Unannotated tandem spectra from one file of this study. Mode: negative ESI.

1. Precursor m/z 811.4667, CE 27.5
61.988;4.90|183.012;26.71|184.019;2.40|297.153;100.00|298.156;7.50

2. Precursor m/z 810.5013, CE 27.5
61.988;100.00

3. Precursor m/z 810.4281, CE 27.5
61.988;100.00

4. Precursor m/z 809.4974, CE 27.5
61.988;100.00|78.959;4.20|99.926;3.70|195.918;2.50|196.895;2.40|277.217;2.60|321.400;2.50

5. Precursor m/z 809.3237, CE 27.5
59.014;2.10|91.055;3.90|107.050;12.70|108.022;6.40|124.017;2.40|135.045;100.00|136.048;3.80|151.040;5.20|181.051;2.40|277.108;14.40|321.098;10.70

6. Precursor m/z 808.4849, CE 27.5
61.988;100.00

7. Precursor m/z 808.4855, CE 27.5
61.988;100.00

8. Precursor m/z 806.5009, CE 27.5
61.988;19.70|183.012;27.29|311.169;100.00|312.172;8.20

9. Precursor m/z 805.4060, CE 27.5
61.988;100.00

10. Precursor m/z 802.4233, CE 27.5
61.988;100.00

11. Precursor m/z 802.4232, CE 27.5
61.988;100.00

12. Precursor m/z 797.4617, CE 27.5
61.988;4.07|71.014;8.83|78.959;4.07|78.986;7.90|79.957;19.29|80.965;100.00|85.030;3.72|87.009;4.41|94.981;20.33|101.025;3.02|106.981;4.88|122.976;3.83|125.024;3.14|134.976;8.95|148.991;8.83|152.986;6.16|164.986;18.35|206.996;2.90|225.007;24.97|255.233;3.72|277.216;4.18|541.192;3.60

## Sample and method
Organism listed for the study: Adiantum capillus-veneris
Acquired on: Q Exactive
Dataset: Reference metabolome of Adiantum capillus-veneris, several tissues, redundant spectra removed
